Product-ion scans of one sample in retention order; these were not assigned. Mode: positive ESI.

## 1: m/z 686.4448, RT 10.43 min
686.446 100
520.367 44
519.365 42
308.148 25
683.495 23
549.484 22
574.331 21
684.490 20
200.121 20
413.301 18
626.454 18
668.579 17
423.188 17
335.219 17
577.337 16
262.858 16
353.265 16
282.272 16
307.128 16
45.940 15
271.015 15
628.165 15

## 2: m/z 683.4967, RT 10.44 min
683.501 100
335.214 96
520.375 84
519.365 76
86.102 49
520.343 48
89.066 47
430.280 44
307.145 40
626.431 40
165.115 38
146.965 37
650.532 37
628.429 36
157.116 35
321.189 35
226.946 34
521.405 34
80.954 33
288.191 33
246.071 33
576.367 33

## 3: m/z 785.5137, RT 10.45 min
785.508 100
258.162 55
87.045 52
783.026 48
203.129 44
783.554 32
261.166 26
229.144 23
117.091 21
159.874 21
206.893 21
159.139 20
230.143 20
244.172 19
252.871 19
99.081 19
174.118 19
663.450 19
756.037 19
446.403 18
651.329 18
436.737 18

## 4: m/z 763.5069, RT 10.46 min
763.508 100
184.072 77
167.982 41
761.599 34
85.102 32
215.151 29
390.201 29
459.007 29
760.572 28
336.936 26
185.984 26
216.925 25
508.347 25
314.202 24
607.492 24
185.134 23
269.828 23
435.234 23
132.105 23
307.999 23
452.286 22
480.436 22

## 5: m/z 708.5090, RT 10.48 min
663.456 100
607.388 38
664.457 28
705.585 21
705.454 19
665.460 19
551.323 17
706.478 16
184.072 16
608.385 16
318.140 15
188.127 15
260.165 15
301.217 15
97.102 15
706.195 15
492.895 14
340.209 13
336.221 13
109.099 13
404.958 13
658.818 13

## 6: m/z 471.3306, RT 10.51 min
471.330 100
468.448 26
469.395 22
371.240 16
109.100 15
96.084 15
462.567 13
173.126 13
406.681 13
453.366 13
274.176 12
364.993 12
427.289 12
135.117 11
469.476 11
184.910 11
468.387 11
314.220 11
342.903 11
107.964 10
284.193 10
462.144 10

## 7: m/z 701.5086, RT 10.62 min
701.511 100
699.453 54
446.323 25
288.191 24
622.756 23
243.219 22
206.146 21
119.082 21
257.173 21
225.869 20
563.501 20
698.940 20
699.025 20
109.107 19
176.065 19
693.626 18
699.589 18
313.195 17
175.134 17
371.247 17
662.983 17
347.949 17

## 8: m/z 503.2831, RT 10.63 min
503.285 100
176.066 37
457.278 36
184.896 33
252.875 23
500.524 21
501.335 18
459.361 14
183.060 14
459.408 14
381.191 13
243.043 13
80.947 13
261.138 13
434.248 13
189.093 12
390.260 12
463.370 12
263.127 12
343.396 12
485.342 12
219.194 12

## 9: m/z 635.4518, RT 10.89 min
635.450 100
633.437 32
523.325 17
521.307 10
633.345 10
524.337 8
175.044 6
154.079 5
109.105 5
296.903 5
216.920 5
249.115 5
302.012 5
282.979 5
522.325 5
509.388 4
411.202 4
186.118 4
433.202 4
151.086 4
305.108 4
226.902 4

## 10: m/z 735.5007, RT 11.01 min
733.453 100
735.497 86
732.437 70
239.093 63
695.456 40
733.987 40
193.087 36
288.202 31
732.528 31
226.950 30
257.102 29
731.532 29
237.085 28
591.532 24
120.971 23
211.098 23
674.535 23
409.769 21
184.078 21
195.100 20
419.374 20
120.004 19

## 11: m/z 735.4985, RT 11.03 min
735.502 100
733.446 95
239.088 46
732.440 45
732.533 31
623.376 27
391.204 27
257.104 23
226.953 22
193.088 21
222.085 20
164.009 19
526.269 18
673.523 18
675.473 18
527.278 17
731.512 16
391.274 15
147.069 14
237.080 14
624.378 14
89.049 14

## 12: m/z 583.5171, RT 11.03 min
583.516 100
282.285 19
581.363 17
308.286 13
313.195 13
93.001 12
162.998 12
308.977 11
347.249 11
517.269 11
556.736 10
297.293 10
299.318 10
498.401 10
112.048 9
294.284 9
221.046 9
283.262 9
184.888 9
281.293 9
543.384 9
564.526 9

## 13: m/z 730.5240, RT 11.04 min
730.523 100
728.511 52
727.460 36
591.530 31
727.976 26
226.950 22
305.169 21
385.227 21
685.551 20
279.271 19
107.968 19
254.163 19
616.365 19
312.032 18
380.206 18
431.081 18
487.345 18
706.856 18
258.147 17
287.190 17
559.481 17
90.978 17

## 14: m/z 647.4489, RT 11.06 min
647.449 100
211.060 46
587.422 27
229.070 27
535.325 24
475.302 23
212.066 22
304.149 21
193.047 20
644.490 18
286.148 17
103.057 16
350.158 15
519.355 15
645.477 15
83.109 15
193.185 15
242.006 15
378.226 14
409.013 14
230.071 14
238.997 14

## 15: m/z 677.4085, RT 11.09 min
677.410 100
675.430 39
107.963 27
674.539 24
408.975 23
175.145 20
204.131 20
675.465 20
227.122 19
282.322 19
369.348 19
439.294 18
352.809 18
93.026 17
184.898 17
339.164 17
418.253 17
617.487 17
305.207 16
200.979 16
303.265 16
638.781 16

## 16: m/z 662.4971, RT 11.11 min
662.498 100
550.367 18
510.563 16
297.214 16
165.007 16
175.043 16
413.378 15
425.145 15
551.401 15
301.156 15
208.883 14
337.162 14
309.281 14
429.283 14
162.051 14
151.071 14
435.342 13
221.271 13
531.493 13
224.059 13
625.527 13
118.091 13

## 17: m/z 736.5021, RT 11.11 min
239.093 100
736.501 97
164.010 59
241.094 45
599.497 44
697.476 32
257.101 30
193.085 30
734.458 29
733.488 23
647.433 22
120.969 22
458.266 20
551.196 19
95.085 19
240.092 19
591.530 19
577.599 18
361.389 18
185.889 18
226.802 18
377.250 18

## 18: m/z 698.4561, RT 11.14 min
645.368 100
87.045 97
287.184 70
524.347 69
355.039 64
177.069 62
200.122 61
622.420 61
468.297 60
153.934 57
228.957 57
301.217 56
187.072 55
226.951 55
313.206 53
362.926 53
311.134 52
679.452 52
322.210 50
520.317 50
694.453 50
161.018 50

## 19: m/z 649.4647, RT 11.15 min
649.464 100
647.447 74
535.320 18
537.340 13
213.081 11
647.508 10
538.350 9
425.219 8
323.175 7
176.065 7
589.436 7
477.322 7
499.239 6
602.349 6
254.134 6
216.147 6
226.959 6
406.228 6
423.188 6
309.337 6
288.185 6
176.104 5

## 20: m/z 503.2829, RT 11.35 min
503.286 100
162.049 20
458.286 17
137.130 17
448.398 16
98.919 15
162.999 15
175.038 14
270.983 14
216.926 14
412.277 13
501.542 13
176.068 13
445.246 13
186.883 12
210.056 12
151.152 12
182.894 12
372.172 12
483.008 12
457.284 11
284.814 11

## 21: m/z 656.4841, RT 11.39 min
656.484 100
544.354 75
264.120 40
388.242 34
216.922 32
432.237 23
162.055 21
546.377 20
226.999 19
260.155 19
176.080 18
226.950 18
545.365 18
90.976 17
166.989 16
300.313 16
613.039 16
302.275 15
369.249 15
182.151 15
397.272 15
522.947 15

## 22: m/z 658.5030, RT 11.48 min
658.503 100
546.376 26
656.486 15
434.255 8
547.384 7
225.074 6
544.365 6
265.127 4
620.235 3
518.038 3
243.085 3
226.956 3
238.101 3
389.927 3
213.144 3
397.183 3
306.237 3
87.047 3
419.252 2
251.199 2
538.202 2
655.161 2

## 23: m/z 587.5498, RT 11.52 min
587.548 100
134.021 16
518.617 11
309.950 11
584.894 11
107.966 10
252.967 10
429.049 10
231.031 10
158.961 10
294.943 10
385.188 10
226.954 9
459.320 9
585.313 9
175.957 9
542.435 9
554.375 9
177.090 9
324.913 9
525.467 9
255.245 9

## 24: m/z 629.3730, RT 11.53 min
629.374 100
298.026 15
279.159 14
627.524 14
346.883 13
74.877 13
433.892 13
87.046 12
481.282 12
175.954 12
586.492 12
189.047 12
204.984 11
254.991 11
552.140 11
178.097 11
158.979 11
627.320 11
288.198 10
191.056 10
459.263 10
54.968 10

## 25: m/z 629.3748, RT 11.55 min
629.374 100
176.066 7
226.957 7
609.460 6
265.192 6
111.116 5
342.175 5
440.218 5
627.250 5
172.034 5
170.964 5
200.138 4
603.399 4
85.065 4
115.088 4
226.285 4
328.996 4
162.051 4
412.175 4
158.965 4
574.818 4
569.535 4

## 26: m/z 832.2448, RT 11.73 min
355.073 100
299.061 67
356.069 40
225.041 37
429.092 32
239.095 28
415.043 27
357.075 27
358.069 26
221.086 26
490.041 23
301.055 23
228.134 22
281.052 20
503.110 20
420.989 20
201.130 19
285.023 19
300.076 19
150.054 18
375.069 18
261.161 17

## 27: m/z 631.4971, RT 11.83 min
530.374 100
474.313 89
586.438 71
475.325 36
587.443 36
531.382 36
418.247 22
419.259 15
532.383 12
586.518 11
463.692 10
588.448 10
506.967 9
381.836 9
226.949 8
362.180 8
310.352 8
162.051 8
627.539 8
270.979 8
292.181 7
629.373 7

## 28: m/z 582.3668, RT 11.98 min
176.068 100
226.951 88
367.828 87
87.048 85
530.375 82
378.004 79
244.984 71
495.229 69
312.042 67
243.950 66
243.025 64
530.407 64
413.876 63
351.016 59
327.333 58
455.315 57
348.088 56
216.928 55
348.886 55
367.950 55
419.334 55
543.455 55

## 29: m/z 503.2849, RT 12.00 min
503.286 100
457.279 27
501.335 23
175.035 21
162.051 20
302.015 18
242.115 17
220.887 16
355.286 16
412.293 16
300.149 16
192.970 15
312.057 15
428.457 15
458.274 14
252.874 14
230.986 13
331.124 13
501.518 13
376.402 13
501.375 13
184.890 13

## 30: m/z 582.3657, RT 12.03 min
216.926 100
582.368 70
244.061 53
537.539 50
311.008 45
207.145 43
226.981 41
535.862 40
153.899 39
176.036 35
175.043 35
176.071 35
483.383 35
547.838 35
157.124 34
398.909 34
206.899 33
580.367 33
282.286 32
558.625 32
580.560 32
385.020 32

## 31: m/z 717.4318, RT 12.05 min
497.282 100
717.431 28
498.287 27
158.963 14
577.521 14
441.224 12
575.501 12
578.533 11
386.185 9
228.150 9
193.165 9
195.005 9
552.278 9
256.219 8
226.950 8
662.235 8
130.161 8
265.245 8
481.324 7
109.108 7
175.036 7
243.950 7

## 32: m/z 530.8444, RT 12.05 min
226.951 100
158.965 65
496.320 25
176.030 22
529.235 22
89.061 22
130.163 20
192.993 20
396.995 20
530.842 19
250.926 18
339.039 18
122.965 17
528.443 17
194.903 16
254.253 16
297.024 16
403.254 16
176.067 15
473.030 15
78.108 15
177.038 15

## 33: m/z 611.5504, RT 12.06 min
611.552 100
327.333 16
218.930 6
399.247 6
240.250 6
609.416 6
372.164 6
185.895 5
407.018 5
136.010 5
200.952 5
300.987 5
591.380 5
134.019 5
107.966 5
308.297 5
525.017 5
308.905 4
564.599 4
350.968 4
309.306 4
85.100 4

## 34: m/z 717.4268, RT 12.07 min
497.280 100
498.282 54
195.002 37
717.426 26
577.518 24
575.507 20
176.060 14
578.521 14
574.486 12
216.929 11
494.129 11
95.088 11
671.474 11
672.468 11
499.280 10
77.043 10
243.943 9
249.947 9
215.152 9
243.134 9
138.137 9
387.287 9

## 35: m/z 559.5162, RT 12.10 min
559.517 100
158.965 31
90.978 25
216.921 19
521.378 18
325.323 18
515.313 16
226.947 15
241.768 13
286.982 12
298.958 12
494.137 12
253.150 11
350.722 11
117.964 11
443.285 11
331.000 11
244.841 11
519.369 11
173.079 10
190.046 10
416.448 10

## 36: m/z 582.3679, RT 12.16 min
582.363 100
229.122 76
226.985 73
312.042 72
580.420 67
537.547 66
380.036 62
432.089 60
243.943 58
107.966 55
157.157 54
302.046 54
320.990 54
334.289 54
120.990 52
218.921 52
226.949 52
556.099 52
274.001 50
299.309 50
401.207 49
176.036 48

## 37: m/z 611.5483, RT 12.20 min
611.550 100
310.308 18
609.415 15
609.515 11
200.957 10
120.988 10
353.344 10
362.925 10
157.159 10
176.073 9
336.943 9
588.382 9
215.067 9
132.985 9
136.008 9
158.966 9
181.945 9
327.348 8
135.003 8
175.030 8
479.267 8
299.298 8

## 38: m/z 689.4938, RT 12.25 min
689.494 100
216.924 14
549.483 13
226.951 12
686.445 12
665.036 11
203.005 11
687.433 11
292.731 10
283.278 10
131.030 10
176.036 10
147.105 9
391.175 9
420.878 9
517.620 9
577.374 8
113.056 8
197.117 8
338.283 8
521.327 8
281.324 8

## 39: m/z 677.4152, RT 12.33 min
677.411 100
675.554 43
148.035 20
322.795 20
163.111 19
226.949 19
517.862 18
150.930 18
368.350 18
200.950 17
481.379 17
486.987 17
244.061 17
451.886 17
455.190 17
113.080 16
230.045 16
242.282 15
286.713 15
652.462 15
613.954 14
608.479 14

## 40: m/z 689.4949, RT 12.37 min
689.501 100
577.370 19
686.432 15
216.918 13
226.945 13
549.494 12
551.510 12
516.978 11
218.911 10
506.359 10
158.966 9
176.102 9
521.314 9
465.255 9
683.469 9
580.372 9
205.107 8
221.223 8
579.388 8
184.888 8
578.376 8
282.279 8

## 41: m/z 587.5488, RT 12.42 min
587.550 100
585.540 60
162.048 25
216.927 20
176.057 17
87.042 17
459.325 17
206.099 16
336.335 16
536.327 16
226.952 16
134.019 16
535.117 15
384.116 15
175.949 14
265.244 14
432.077 14
197.121 14
337.364 13
242.281 13
326.315 13
543.473 13

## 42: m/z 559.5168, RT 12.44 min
559.515 100
226.953 29
219.924 14
90.978 14
216.924 13
557.374 13
158.964 12
325.342 11
271.001 11
191.999 10
294.953 10
266.225 10
270.970 10
301.222 10
422.980 10
162.049 10
392.214 10
557.493 9
194.023 9
218.924 9
218.964 9
539.304 9

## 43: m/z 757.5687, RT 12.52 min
757.572 100
359.030 60
299.064 55
355.068 41
281.054 40
429.088 31
361.024 27
505.128 26
239.098 25
415.029 25
416.036 24
225.040 23
295.096 17
222.091 17
503.112 17
434.239 16
218.925 15
221.086 15
226.960 15
326.875 15
167.060 14
294.936 14

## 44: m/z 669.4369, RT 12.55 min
669.439 100
226.954 12
200.955 11
227.959 9
216.928 9
284.263 8
239.057 7
596.343 6
646.446 6
243.151 6
242.285 6
205.052 6
533.016 6
208.945 6
242.071 6
429.761 6
659.497 6
132.102 6
581.193 5
157.087 5
175.038 5
318.732 5

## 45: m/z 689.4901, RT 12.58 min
689.498 100
591.391 60
647.457 54
577.364 31
216.921 27
686.427 27
549.483 24
579.384 23
592.393 23
535.330 21
176.060 20
465.243 18
550.481 16
162.048 16
536.322 16
347.217 15
626.802 15
382.657 14
648.451 14
687.602 14
283.156 14
586.391 14

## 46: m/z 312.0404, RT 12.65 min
176.066 100
189.077 91
175.034 72
177.071 67
271.156 67
310.205 61
256.109 57
179.090 55
195.122 55
230.946 50
146.075 50
175.062 49
90.978 48
170.099 48
184.985 47
188.074 47
227.123 47
291.227 46
159.084 43
214.088 43
226.952 43
174.050 42

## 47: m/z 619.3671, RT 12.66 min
619.366 100
226.950 19
127.031 19
162.051 19
368.208 19
177.177 17
451.471 17
350.011 16
381.288 16
418.983 16
237.150 16
250.113 16
68.926 16
199.132 16
574.351 16
617.130 16
617.382 16
172.039 16
192.140 16
372.259 16
458.075 16
615.574 16

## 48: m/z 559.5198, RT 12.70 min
559.521 100
158.961 53
515.330 34
226.957 33
176.067 30
557.490 30
516.319 25
557.457 24
550.792 22
486.737 21
541.284 21
162.047 21
493.947 21
545.556 21
270.983 21
513.378 20
90.976 19
154.969 19
135.004 18
163.004 18
252.970 18
410.213 18

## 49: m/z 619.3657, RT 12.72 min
619.359 100
616.580 22
617.586 21
168.080 17
483.935 17
617.466 16
617.081 15
413.122 15
573.359 14
224.988 13
367.295 13
327.902 13
594.897 13
176.065 13
363.351 13
279.233 12
534.061 12
353.346 12
616.533 11
174.958 11
506.365 11
617.220 11

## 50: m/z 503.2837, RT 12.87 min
503.284 100
457.284 21
218.083 16
162.052 14
501.521 13
162.998 13
459.362 13
500.487 13
132.985 12
501.462 12
281.102 12
458.290 12
459.278 11
399.262 11
311.299 11
270.887 11
501.383 11
168.076 10
247.248 10
158.018 9
315.359 9
265.137 9

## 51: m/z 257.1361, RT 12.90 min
175.064 100
186.056 45
188.073 23
147.070 22
198.127 17
162.089 17
146.062 15
161.053 14
163.118 14
189.112 14
159.066 14
102.033 14
137.095 13
160.098 13
196.075 12
189.071 11
61.970 10
117.059 10
158.058 8
174.085 5

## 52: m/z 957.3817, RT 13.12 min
226.951 100
158.963 36
294.941 20
537.403 10
686.446 9
687.442 9
648.732 9
227.980 9
297.135 8
311.003 8
820.992 8
169.209 7
201.250 7
252.876 7
200.118 7
685.429 7
688.055 7
135.091 7
338.235 6
336.921 6
447.907 6
649.401 6

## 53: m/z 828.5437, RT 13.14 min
166.098 100
762.492 23
165.114 20
167.102 14
763.509 13
686.440 9
663.456 7
702.413 7
685.425 7
685.496 6
824.553 6
167.154 6
284.270 6
694.828 6
163.082 6
404.906 6
490.964 5
526.839 5
785.363 5
164.113 5
422.894 5
556.856 5

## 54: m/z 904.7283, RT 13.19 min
242.285 100
663.452 39
226.951 21
243.289 20
430.914 20
241.175 11
498.906 11
247.166 11
607.398 10
551.322 9
740.512 9
362.926 8
664.461 8
608.388 7
238.249 7
536.049 6
107.972 6
409.768 6
867.029 6
476.778 6
904.731 6
133.966 5

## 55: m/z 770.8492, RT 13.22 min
226.952 100
362.926 54
430.913 50
158.966 22
227.953 14
110.073 10
176.096 9
498.908 9
347.885 9
90.975 9
768.473 9
301.920 8
108.083 8
255.066 8
111.090 7
196.010 7
437.210 7
593.302 7
111.989 7
109.078 7
547.863 7
308.347 7

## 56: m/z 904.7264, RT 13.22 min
242.283 100
226.950 34
430.912 33
362.930 28
294.939 24
566.885 20
664.479 14
664.458 12
663.454 12
498.900 11
634.880 11
608.380 10
247.162 9
778.470 9
422.022 9
607.393 9
243.286 8
244.163 8
248.170 8
366.953 8
702.841 8
124.087 8

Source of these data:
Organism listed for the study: Homo sapiens
Mass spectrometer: maXis
Preparation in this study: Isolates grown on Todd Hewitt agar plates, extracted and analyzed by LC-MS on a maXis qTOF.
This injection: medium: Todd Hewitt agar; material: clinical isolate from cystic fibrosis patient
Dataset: CF Strains Todd Hewitt Agar
Keywords: Cystic fibrosis, bacterial isolates
